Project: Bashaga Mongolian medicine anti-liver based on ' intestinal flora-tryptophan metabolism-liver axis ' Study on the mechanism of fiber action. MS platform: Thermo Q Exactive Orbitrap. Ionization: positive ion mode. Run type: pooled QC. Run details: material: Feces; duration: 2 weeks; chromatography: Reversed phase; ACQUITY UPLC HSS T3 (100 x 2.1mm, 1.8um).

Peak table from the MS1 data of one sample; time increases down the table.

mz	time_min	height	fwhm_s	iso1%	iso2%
939.0877	9.85	3.7e5	17	-	-
112.5182	9.85	3.6e5	80	-	-
324.2898	9.85	3.5e5	11	-	-
660.4365	9.85	2.9e5	13	-	-
291.2321	9.89	2.1e6	9	-	-
165.0913	9.89	8.5e5	11	-	-
747.9992	9.89	4.1e5	26	-	-
848.5577	9.92	1.9e6	24	100	-
827.0458	9.92	1.9e6	30	57	-
455.3504	9.92	1.8e6	9	-	-
870.5704	9.92	1.8e6	26	101	-
399.2720	9.92	1.7e6	9	-	-
367.2822	9.92	1.4e6	6	-	-
423.3260	9.92	1.4e6	9	-	-
415.3574	9.92	1.3e6	9	-	-
602.4332	9.92	1.2e6	6	-	-
851.0350	9.92	1.2e6	19	105	-
873.0481	9.92	1.1e6	32	90	-
805.5338	9.92	9.0e5	32	-	-
367.1893	9.92	8.8e5	13	-	-
895.0610	9.92	8.6e5	24	124	-
632.0693	9.92	7.5e5	15	77	-
831.4990	9.92	5.9e5	19	99	-
853.5123	9.92	5.8e5	32	-	-
646.7448	9.92	5.7e5	30	91	-
602.7194	9.92	5.5e5	13	73	-
615.7426	9.92	4.0e5	24	125	-
510.3925	9.92	3.7e5	13	-	-
681.4572	9.92	3.6e5	9	-	-
381.3514	9.92	3.1e5	11	-	-
464.2903	9.96	2.0e6	7	-	-
443.3155	9.96	1.8e6	7	-	-
497.3604	9.96	1.6e6	13	36	-
191.1068	9.96	9.3e5	9	-	-
151.0756	9.96	6.0e5	13	-	-
617.3941	9.96	4.9e5	17	105	-
765.9613	9.96	4.0e5	22	-	-
555.2931	9.96	3.8e5	24	-	-
314.3055	10.00	2.5e6	7	-	-
132.0353	10.00	7.6e5	24	-	-
411.3260	10.00	4.9e5	13	-	-
199.1695	10.00	4.4e5	13	-	-
342.3006	10.00	4.3e5	13	-	-
185.1539	10.00	3.1e5	13	-	-
533.2937	10.00	2.0e5	15	-	-
429.3731	10.03	2.2e6	17	30	-
826.5444	10.03	2.2e6	24	-	-
804.5309	10.03	2.2e6	26	85	-
294.2794	10.03	2.0e6	11	19	-
782.5176	10.03	1.9e6	28	78	-
446.2646	10.03	1.9e6	26	14	-
760.5050	10.03	1.9e6	26	46	-
784.9958	10.03	1.7e6	19	62	-
762.9825	10.03	1.7e6	22	-	-
829.0221	10.03	1.6e6	22	95	-
807.0089	10.03	1.5e6	26	109	-
350.2902	10.03	1.4e6	9	-	-
355.2458	10.03	1.3e6	9	-	-
718.9562	10.03	7.5e5	26	91	-
110.5222	10.03	6.5e5	17	-	-
490.3092	10.03	5.5e5	37	61	-
365.2687	10.03	4.3e5	9	-	-
717.4812	10.03	4.1e5	28	-	-
806.0354	10.03	4.0e5	24	-	-
891.5215	10.03	3.9e5	19	-	-
286.9065	10.03	3.4e5	60	-	-
588.0437	10.03	3.0e5	13	-	-
282.9105	10.03	2.6e5	22	-	-
543.3514	10.03	2.4e5	11	-	-
425.3417	10.07	2.7e6	9	32	-
443.3520	10.07	1.9e6	13	-	-
429.3365	10.07	1.1e6	15	-	-
451.3184	10.07	1.0e6	11	40	-
738.9933	10.07	9.6e5	30	-	-
407.3311	10.07	9.0e5	9	-	-
809.4856	10.07	6.1e5	19	71	-
741.9729	10.07	4.1e5	26	-	-
309.2789	10.07	3.7e5	22	-	-
200.2527	10.07	2.9e5	24	-	-
529.3412	10.07	2.8e5	11	-	-
345.7061	10.07	2.4e5	41	-	-
470.3367	10.10	1.0e6	6	-	-
740.9695	10.10	9.5e5	26	103	-
284.9110	10.10	7.9e5	71	-	-
100.0128	10.10	3.3e5	28	-	-
130.1658	10.10	2.4e5	22	-	-
761.0068	10.14	1.5e6	28	57	-
440.2895	10.14	1.5e6	13	-	-
763.4842	10.14	1.1e6	26	-	-
446.7663	10.14	1.0e6	26	-	-
397.3466	10.14	6.8e5	17	-	-
765.4605	10.14	6.7e5	22	-	-
787.4743	10.14	5.8e5	28	85	-
743.4477	10.14	4.9e5	26	76	-
419.3149	10.14	4.2e5	13	-	-
699.4200	10.14	2.8e5	15	-	-
693.4757	10.14	2.5e5	17	-	-
304.3002	10.14	2.5e5	24	-	-
738.4914	10.18	1.4e6	28	-	-
596.4005	10.18	1.1e6	9	72	-
716.4787	10.18	1.0e6	30	92	-
694.4647	10.18	8.7e5	19	83	-
469.3291	10.18	8.7e5	11	-	-
431.3524	10.18	7.8e5	41	-	-
303.2320	10.18	7.5e5	11	-	-
696.9432	10.18	6.9e5	24	63	-
672.4525	10.18	6.7e5	19	79	-
674.9306	10.18	4.8e5	24	68	-
133.0332	10.18	4.5e5	58	-	-
598.8784	10.18	4.0e5	9	-	-
397.3104	10.18	3.8e5	11	-	-
721.9358	10.18	3.2e5	17	-	-
110.5220	10.21	1.5e6	11	-	-
378.3345	10.21	1.1e6	9	-	-
114.0170	10.21	9.7e5	43	-	-
574.3871	10.21	9.7e5	9	78	-
554.8525	10.21	6.7e5	9	-	-
415.3211	10.21	5.2e5	9	-	-
763.9859	10.21	4.8e5	28	-	-
198.0174	10.21	4.4e5	32	-	-
679.5381	10.21	2.6e5	17	-	-
652.9168	10.21	2.5e5	24	-	-
369.3519	10.21	2.5e5	19	-	-
101.5093	10.21	2.5e5	34	-	-
166.9909	10.21	2.4e5	32	-	-
190.9576	10.21	2.3e5	15	-	-
326.3781	10.21	2.0e5	13	-	-
120.0259	10.25	2.1e6	37	-	-
200.2276	10.25	1.5e6	32	-	-
552.3743	10.25	1.5e6	9	75	-
140.9914	10.25	1.4e6	66	-	-
158.9863	10.25	1.4e6	54	-	-
530.3617	10.25	1.3e6	13	77	-
109.5221	10.25	1.3e6	34	-	-
121.0236	10.25	1.1e6	26	-	-
191.1067	10.25	8.6e5	9	-	-
115.9645	10.25	8.4e5	39	-	-
112.5189	10.25	8.1e5	73	-	-
532.8388	10.25	8.0e5	15	-	-
425.3053	10.25	6.1e5	11	-	-
133.5302	10.25	5.6e5	54	-	-
182.0180	10.25	5.5e5	58	-	-
100.0140	10.25	3.0e5	34	-	-
217.1953	10.28	2.7e6	9	-	-
113.0171	10.28	2.7e6	32	-	-
426.3128	10.28	2.5e6	9	38	-
331.2843	10.28	1.7e6	9	-	-
723.3877	10.28	1.5e6	11	-	-
365.3207	10.28	9.3e5	11	-	-
175.1484	10.28	8.1e5	11	-	-
177.1640	10.28	7.9e5	15	-	-
463.2821	10.28	7.8e5	11	-	-
203.1797	10.28	7.8e5	15	-	-
510.8265	10.28	6.0e5	9	-	-
177.1275	10.28	6.0e5	9	-	-
201.1639	10.28	5.6e5	13	-	-
235.1328	10.28	5.4e5	15	-	-
133.1014	10.28	5.2e5	21	-	-
119.0859	10.28	4.2e5	13	-	-
113.5188	10.28	3.3e5	51	-	-
389.2487	10.28	3.2e5	39	-	-
340.3213	10.32	2.2e6	9	-	-
475.2857	10.32	1.8e6	21	-	-
152.9951	10.32	8.1e5	49	-	-
721.3876	10.32	7.0e5	9	-	-
117.9599	10.32	4.1e5	51	-	-
155.9908	10.32	2.8e5	32	-	-
302.1858	10.32	2.7e5	24	-	-
476.2898	10.35	2.2e6	11	-	-
112.5201	10.35	1.9e6	49	-	-
312.6769	10.35	1.8e6	6	-	-
100.5105	10.35	1.6e6	37	-	-
223.9886	10.35	1.5e6	77	-	-
111.5195	10.35	1.3e6	54	-	-
954.6356	10.35	1.0e6	9	47	-
629.4748	10.35	8.8e5	32	42	-
910.6100	10.35	8.5e5	9	-	-
357.2788	10.35	7.5e5	6	-	-
178.9910	10.35	5.4e5	58	-	-
915.5654	10.35	5.0e5	11	70	-
501.3576	10.35	4.8e5	19	-	-
393.2859	10.35	3.9e5	30	-	-
433.3309	10.35	3.5e5	15	-	-
243.1206	10.35	3.4e5	28	-	-
301.1259	10.35	3.0e5	26	-	-
167.9864	10.35	2.7e5	19	-	-
354.9321	10.35	2.6e5	41	-	-
571.3813	10.35	2.5e5	15	-	-
470.2759	10.35	2.4e5	37	-	-
481.2931	10.39	2.0e6	13	-	-
457.3504	10.39	1.4e6	9	-	-
866.5839	10.39	1.1e6	6	-	-
629.4397	10.39	9.3e5	28	-	-
196.0171	10.39	8.4e5	53	-	-
635.4857	10.39	7.2e5	9	-	-
161.1326	10.39	5.2e5	13	-	-
871.5376	10.39	5.1e5	9	-	-
140.9857	10.39	4.9e5	49	-	-
498.3276	10.39	4.8e5	32	-	-
519.3298	10.39	3.9e5	24	-	-
627.4233	10.39	3.6e5	34	-	-
559.3969	10.39	3.1e5	24	-	-
248.1495	10.39	2.6e5	26	-	-
394.3318	10.43	2.5e6	9	-	-
189.1640	10.43	1.3e6	9	-	-
132.0354	10.43	1.2e6	62	-	-
475.7871	10.43	9.2e5	24	-	-
587.4252	10.43	8.0e5	11	-	-
822.5570	10.43	7.8e5	6	-	-
600.4157	10.43	6.8e5	17	-	-
485.3246	10.43	6.2e5	19	-	-
142.9838	10.43	5.5e5	60	-	-
108.5181	10.43	5.0e5	41	-	-
454.3380	10.43	4.8e5	13	-	-
299.2583	10.43	4.6e5	24	-	-
100.9572	10.43	3.9e5	58	-	-
445.3310	10.43	3.7e5	19	-	-
453.2616	10.43	3.7e5	19	-	-
211.0106	10.43	2.5e5	47	-	-
543.3664	10.43	2.4e5	13	-	-
455.3501	10.46	2.7e6	9	-	-
495.3450	10.46	1.6e6	9	-	-
565.4102	10.46	1.2e6	6	-	-
193.1590	10.46	7.6e5	9	-	-
471.3449	10.46	7.4e5	21	-	-
165.9910	10.46	6.1e5	43	-	-
473.3628	10.46	5.8e5	9	-	-
734.5052	10.46	4.8e5	11	-	-
352.3212	10.46	4.3e5	6	-	-
331.2068	10.46	3.1e5	58	-	-
256.2636	10.50	2.4e6	9	-	-
455.3135	10.50	1.0e6	13	-	-
269.2265	10.50	4.5e5	13	-	-
182.0224	10.50	4.4e5	34	-	-
143.9590	10.50	3.3e5	36	-	-
435.2510	10.50	2.2e5	13	-	-
109.1017	10.50	2.1e5	9	-	-
313.2738	10.53	2.5e6	9	-	-
527.3555	10.53	2.5e6	9	-	-
113.9641	10.53	2.2e6	60	-	-
283.2633	10.53	1.9e6	6	-	-
138.9955	10.53	1.6e6	51	-	-
281.2477	10.53	1.5e6	11	-	-
248.1401	10.53	1.5e6	8	-	-
543.3981	10.53	9.8e5	9	55	-
383.3311	10.53	9.0e5	11	-	-
268.6535	10.53	8.9e5	8	-	-
376.1936	10.53	8.2e5	11	-	-
141.9588	10.53	8.2e5	42	-	-
371.2407	10.53	8.1e5	24	-	-
188.0007	10.53	7.3e5	8	-	-
247.1401	10.53	6.8e5	15	-	-
331.2632	10.53	6.6e5	8	-	-
335.1671	10.53	6.6e5	8	-	-
226.6265	10.53	6.4e5	8	-	-
179.9857	10.53	5.5e5	28	-	-
128.9510	10.53	5.3e5	32	-	-
153.0112	10.53	4.9e5	64	-	-
142.9913	10.53	4.5e5	39	-	-
121.1016	10.53	4.0e5	17	-	-
573.4131	10.53	3.7e5	24	-	-
174.9570	10.53	3.6e5	17	-	-
111.9848	10.53	3.6e5	24	-	-
181.9884	10.53	3.5e5	45	-	-
111.0670	10.53	3.3e5	41	-	-
435.4442	10.53	2.6e5	21	-	-
716.4417	10.53	2.0e5	19	-	-
521.3851	10.57	2.6e6	8	43	-
293.2476	10.57	1.7e6	11	-	-
633.4704	10.57	1.6e6	13	44	-
469.3437	10.57	1.5e6	9	-	-
479.3134	10.57	1.4e6	11	34	-
140.9958	10.57	1.1e6	60	-	-
504.3065	10.57	1.1e6	23	64	-
413.3417	10.57	1.1e6	11	-	-
631.4551	10.57	1.1e6	28	50	-
573.4516	10.57	1.0e6	36	36	-
523.8624	10.57	7.6e5	11	-	-
826.5881	10.57	7.6e5	13	-	-
661.4649	10.57	7.4e5	30	41	-
493.2540	10.57	6.2e5	26	-	-
556.5304	10.57	4.9e5	15	-	-
665.4977	10.57	4.5e5	6	-	-
589.4459	10.57	4.5e5	32	-	-
445.2774	10.57	4.3e5	24	-	-
707.5453	10.57	4.2e5	9	-	-
172.9565	10.57	4.1e5	26	-	-
224.0118	10.57	3.7e5	19	-	-
406.3295	10.57	3.6e5	19	-	-
297.2427	10.57	3.4e5	17	-	-
162.9071	10.57	3.1e5	54	-	-
190.0503	10.57	2.7e5	19	-	-
123.1172	10.57	2.2e5	17	-	-
113.0171	10.60	2.3e6	15	-	-
501.8494	10.60	1.8e6	6	46	-
416.3648	10.60	1.3e6	21	46	-
378.1942	10.60	1.2e6	6	-	-
513.3381	10.60	1.1e6	28	35	-
631.4910	10.60	1.0e6	28	-	-
453.3343	10.60	9.9e5	26	-	-
782.5628	10.60	9.8e5	9	-	-
479.3498	10.60	9.1e5	13	-	-
475.3789	10.60	8.9e5	15	-	-
469.2931	10.60	8.3e5	11	-	-
659.4493	10.60	5.9e5	24	52	-
228.0076	10.60	5.2e5	70	-	-
630.4426	10.60	4.3e5	24	-	-
658.4007	10.60	3.9e5	28	-	-
188.9788	10.60	3.8e5	43	-	-
612.4310	10.60	3.7e5	11	-	-
852.6053	10.60	3.6e5	15	-	-
228.2325	10.60	3.5e5	30	-	-
465.1654	10.60	3.5e5	26	-	-
605.4228	10.60	3.5e5	34	-	-
359.2020	10.60	2.7e5	15	-	-
556.3115	10.60	2.2e5	28	-	-
356.3161	10.64	1.1e6	9	-	-
415.3574	10.64	1.1e6	28	-	-
364.3059	10.64	9.7e5	9	-	-
738.5354	10.64	8.1e5	9	-	-
130.1542	10.64	7.8e5	60	-	-
644.4586	10.64	4.9e5	13	-	-
145.9807	10.64	4.2e5	58	-	-
360.2276	10.64	3.9e5	51	-	-
808.5779	10.64	3.8e5	13	-	-
180.9900	10.64	3.7e5	23	-	-
607.4916	10.64	3.7e5	19	-	-
764.5518	10.64	3.4e5	9	-	-
892.6567	10.67	2.5e6	6	57	-
446.8322	10.67	1.2e6	6	-	-
369.2614	10.67	1.1e6	9	-	-
433.3680	10.67	7.1e5	19	-	-
429.3731	10.67	6.5e5	11	-	-
203.9713	10.67	5.0e5	34	-	-
380.3008	10.67	3.0e5	51	-	-
183.9889	10.67	2.5e5	15	-	-
286.9065	10.67	2.4e5	19	-	-
461.3629	10.71	1.7e6	9	43	-
443.3524	10.71	1.2e6	11	-	-
445.1682	10.71	5.2e5	15	-	-
443.1711	10.71	4.7e5	13	-	-
464.3890	10.71	3.8e5	9	-	-
484.3526	10.75	2.2e6	9	-	-
128.1437	10.75	1.9e6	69	12	-
435.8102	10.75	1.8e6	9	-	-
853.5851	10.75	1.1e6	9	-	-
363.2896	10.75	1.0e6	13	-	-
130.5335	10.75	6.5e5	47	-	-
628.4267	10.75	5.8e5	15	-	-
109.0229	10.78	1.9e6	32	-	-
629.4156	10.78	1.1e6	13	43	-
282.2793	10.78	1.1e6	11	-	-
483.3091	10.78	4.5e5	15	-	-
397.3466	10.78	3.5e5	13	-	-
557.4589	10.78	2.0e5	23	-	-
765.5327	10.82	2.6e6	6	41	-
575.4673	10.82	2.3e6	36	-	-
587.3813	10.82	1.3e6	9	-	-
584.9021	10.82	1.1e6	6	-	-
201.2346	10.82	6.7e5	122	-	-
365.3211	10.82	2.5e5	13	-	-
167.9864	10.82	2.4e5	17	-	-
205.0173	10.85	2.4e6	72	-	-
564.8653	10.85	2.3e6	6	67	-
421.3092	10.85	1.8e6	15	31	-
439.3209	10.85	1.2e6	15	-	-
440.3268	10.85	7.4e5	15	-	-
425.3784	10.85	5.7e5	9	-	-
441.3320	10.85	4.6e5	11	-	-
570.4219	10.85	2.8e5	21	-	-
444.1649	10.89	2.3e6	19	-	-
442.1681	10.89	2.2e6	19	-	-
399.3261	10.89	1.5e6	15	27	-
307.2633	10.89	9.3e5	6	-	-
165.0912	10.89	8.4e5	11	-	-
584.4233	10.89	8.2e5	8	-	-
446.1620	10.89	7.9e5	17	-	-
401.3421	10.89	5.7e5	30	-	-
443.8078	10.89	4.4e5	9	-	-
465.8214	10.89	3.2e5	17	-	-
663.4477	10.92	2.1e6	6	-	-
665.9254	10.92	1.1e6	6	-	-
163.9907	10.92	1.1e6	66	-	-
296.2949	10.92	8.5e5	13	-	-
457.3660	10.92	5.1e5	8	-	-
473.3453	10.92	4.9e5	68	-	-
533.3276	10.92	4.5e5	25	80	-
475.3405	10.92	4.2e5	15	-	-
490.3113	10.92	4.1e5	15	-	-
498.2702	10.92	4.1e5	17	-	-
639.5388	10.92	3.7e5	32	-	-
123.0921	10.92	3.4e5	11	-	-
675.4222	10.92	3.2e5	8	-	-
775.4386	10.92	3.0e5	8	-	-
200.2187	10.92	3.0e5	68	-	-
155.9937	10.92	2.9e5	25	-	-
130.1673	10.92	2.8e5	23	-	-
498.8264	10.96	2.4e6	8	-	-
974.6627	10.96	2.1e6	8	-	-
643.9124	10.96	2.1e6	6	75	-
